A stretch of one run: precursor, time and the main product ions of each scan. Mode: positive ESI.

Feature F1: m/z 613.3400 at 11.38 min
613.338 100
107.967 58
356.067 8
357.063 6
288.919 6
611.714 5
504.814 5
116.124 5
76.013 4

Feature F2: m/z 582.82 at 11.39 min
581.275 100
466.819 18
282.904 11
107.967 5
362.885 4
561.847 4
468.817 3
564.545 3
443.811 3
394.443 3
114.063 3
121.946 3
210.189 3
60.915 2

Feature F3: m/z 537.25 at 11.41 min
537.249 100
299.060 25
282.904 22
107.967 18
167.055 9
300.914 9
421.839 9
300.061 8
446.861 6
302.927 5
421.954 5
350.891 3
90.977 3
301.058 3
428.845 3
220.933 3
412.863 2
382.865 2

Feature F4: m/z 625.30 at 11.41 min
625.300 100
107.967 15
362.887 4
282.905 4
350.893 3
303.122 3
475.327 3
563.893 3
115.851 3
86.097 3
270.880 3
572.148 3
90.977 3
311.131 3
150.093 2
59.962 2

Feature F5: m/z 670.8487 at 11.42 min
669.326 100
130.086 93
339.183 57
156.138 40
184.133 25
537.284 22
420.223 19
136.075 18
448.217 17
285.154 17
450.251 16
340.188 16
511.806 13
293.148 12
280.110 8
432.241 7
186.105 7
131.089 4

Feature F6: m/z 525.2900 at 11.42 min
525.287 100
107.967 17
288.919 16
385.259 5
220.934 5
232.927 5
90.977 4
523.271 4
92.039 3
157.082 3
392.859 3
393.138 3
305.911 3
433.826 2
494.227 2
370.877 2
102.091 2
383.266 2

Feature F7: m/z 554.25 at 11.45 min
444.839 100
554.248 64
350.891 62
107.967 56
426.826 46
288.922 40
418.877 36
416.844 30
282.903 24
466.824 23
467.850 18
398.834 17
506.817 16
220.934 15
462.801 11
415.190 10
438.830 9
90.977 8

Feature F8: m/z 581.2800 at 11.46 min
581.275 100
466.820 17
107.967 9
421.839 9
282.904 3
475.215 3
484.829 3
263.919 2
460.730 2
119.006 2

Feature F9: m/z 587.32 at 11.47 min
216.122 100
587.317 80
373.195 50
350.891 48
107.967 20
454.829 19
511.808 19
288.921 16
123.116 16
568.829 16
476.808 16
461.828 15
496.827 12
433.834 11
451.849 11
478.811 6
479.839 6
416.840 6

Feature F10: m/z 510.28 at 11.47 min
107.967 100
171.076 97
510.279 54
282.903 33
214.069 32
318.128 30
288.921 26
300.915 23
362.885 19
220.934 16
380.895 16
299.894 14
317.904 14
135.116 14
250.938 13
232.927 13
399.857 12
419.834 7

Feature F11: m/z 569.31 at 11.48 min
569.313 100
107.967 18
494.821 14
184.072 9
457.059 7
506.817 6
380.204 3
92.047 3
454.828 3
350.891 3
460.811 3
317.908 3
567.301 2
416.842 2
426.838 2
458.064 2
260.000 2
157.083 2

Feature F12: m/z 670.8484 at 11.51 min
669.327 100
511.808 13
130.087 12
339.185 8
156.138 5
537.278 4
562.774 3
626.750 3
452.824 3
642.515 3
454.830 3
522.794 2
184.134 2
474.839 2
299.284 2
107.967 2
550.951 2

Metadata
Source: Nostoc punctiforme
MS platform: Q Exactive
Study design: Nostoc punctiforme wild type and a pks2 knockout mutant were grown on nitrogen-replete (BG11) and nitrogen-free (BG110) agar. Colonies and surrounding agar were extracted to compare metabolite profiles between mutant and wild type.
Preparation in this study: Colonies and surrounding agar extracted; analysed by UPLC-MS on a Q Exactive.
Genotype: wild type
Strain: ATCC 29133 (PCC 73102)
Extract: colony and surrounding agar
Dataset: Nostoc punctiforme ATCC 29133
